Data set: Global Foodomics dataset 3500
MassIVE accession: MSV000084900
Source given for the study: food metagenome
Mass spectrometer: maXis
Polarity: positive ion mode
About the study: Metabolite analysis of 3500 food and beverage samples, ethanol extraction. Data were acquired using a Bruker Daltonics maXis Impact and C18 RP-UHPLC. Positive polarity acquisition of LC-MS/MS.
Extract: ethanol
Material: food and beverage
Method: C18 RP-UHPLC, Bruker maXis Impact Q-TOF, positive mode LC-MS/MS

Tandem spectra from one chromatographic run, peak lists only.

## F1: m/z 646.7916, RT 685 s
505.338 100
447.293 68
496.330 61
563.376 58
632.413 48
389.255 37
448.298 33

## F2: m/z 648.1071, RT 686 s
648.108 100
496.329 2
447.295 1
563.386 1
467.316 1
632.762 1
175.133 1
525.346 1
621.420 1
505.334 1

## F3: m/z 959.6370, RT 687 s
959.644 100
117.090 4
765.496 3
679.463 3
957.660 3
563.377 3
533.329 3
737.499 2
591.379 2
175.129 2

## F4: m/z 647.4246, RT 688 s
647.424 100
389.256 6
380.252 5
632.083 5
438.298 5
563.378 5
447.298 5
525.345 4
409.263 4
351.221 3

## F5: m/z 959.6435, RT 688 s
959.642 100
533.328 3
417.243 3
157.102 2
737.507 2
649.414 2
233.175 2
99.080 2
957.166 2
957.672 2

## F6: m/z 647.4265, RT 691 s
647.426 100
632.431 5
447.291 4
438.785 4
389.251 4
632.094 3
380.239 3
621.414 3
645.408 3

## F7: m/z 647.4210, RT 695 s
647.427 100
647.760 84
647.531 8

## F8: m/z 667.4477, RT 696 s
667.452 100
651.441 4
175.136 3

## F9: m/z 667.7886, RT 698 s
667.789 100
438.787 3
652.101 3
646.432 2
380.244 2
342.220 2
621.417 2
496.332 2

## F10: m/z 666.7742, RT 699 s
666.774 100
651.773 6
652.103 3
533.331 3
380.770 3
651.443 3
87.044 2
175.134 2
662.826 2
417.251 2

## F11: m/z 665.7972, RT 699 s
651.443 100
652.102 57
651.770 54
467.309 54
554.368 40
117.092 40
447.293 40
351.222 39
389.250 37
409.268 36

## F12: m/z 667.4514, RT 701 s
667.452 100
651.771 3
651.434 2
447.295 2
621.422 2
505.333 2
475.289 2
467.311 1
662.507 1
652.103 1

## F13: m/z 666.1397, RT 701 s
651.766 100
651.432 52
663.469 49
652.112 47
467.309 44
409.282 42
475.284 40
525.357 38
438.291 37
621.410 36

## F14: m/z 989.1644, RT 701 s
989.163 100
649.422 4
765.504 3
203.128 2
986.178 2

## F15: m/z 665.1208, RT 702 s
651.777 100
409.270 89
651.441 73
505.341 65
389.247 65
438.289 64
563.374 61
652.441 53
475.282 50
438.798 47

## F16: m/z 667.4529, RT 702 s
667.453 100
651.768 2
651.436 2
438.293 2
652.114 1
496.329 1
409.270 1
447.295 1
380.248 1
409.772 1

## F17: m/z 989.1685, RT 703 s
989.163 100
987.187 3
591.376 3
475.287 3

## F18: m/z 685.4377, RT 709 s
685.438 100
685.304 1

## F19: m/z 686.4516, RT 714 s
686.451 100
671.116 6
670.776 3
394.245 3
671.461 2
671.789 2
683.440 2
481.308 2
452.291 2
684.445 2

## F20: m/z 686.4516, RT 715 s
686.451 100
671.118 6
670.782 4
452.286 3
475.286 2
671.449 2
683.454 2
417.251 2
394.244 2
533.320 2

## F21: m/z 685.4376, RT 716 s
685.439 100
671.114 40
671.450 29
475.291 16
683.437 15
670.784 13
533.325 11
200.120 10

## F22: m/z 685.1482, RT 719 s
671.120 100
671.454 79
670.785 67
683.436 65
438.286 62
423.269 62
417.249 50
447.298 46
467.807 42
380.248 41

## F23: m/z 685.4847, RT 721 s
683.435 100
447.293 90
409.269 84
467.311 80
670.786 77
505.350 66
371.245 64
679.454 57

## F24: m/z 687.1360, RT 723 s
687.136 100
685.433 8
409.265 2
438.281 1
389.254 1
438.797 1
447.294 1
342.215 1
467.307 1
496.335 1

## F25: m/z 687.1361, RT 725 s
687.136 100
685.444 8
409.268 2
438.285 2
467.315 1
684.431 1
505.339 1
685.348 1
496.342 1
679.452 1

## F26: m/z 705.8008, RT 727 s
705.799 100
686.801 11
690.460 8
687.141 6
687.465 5
690.799 5
690.132 3

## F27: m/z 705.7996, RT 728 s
705.802 100
690.461 8
687.481 6
687.138 6
686.807 5
687.802 3
510.325 2

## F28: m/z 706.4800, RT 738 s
706.484 100
409.272 2
690.806 2
703.568 2
186.125 1
505.343 1

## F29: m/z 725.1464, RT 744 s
725.148 100
706.157 14
706.498 12
685.435 9
686.434 8
709.474 5
423.258 4
706.817 4

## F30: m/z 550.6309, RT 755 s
550.630 100

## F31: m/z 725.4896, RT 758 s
725.495 100
685.433 8
467.314 5
525.850 4

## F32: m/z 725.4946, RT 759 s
725.492 100
685.443 6
709.816 5
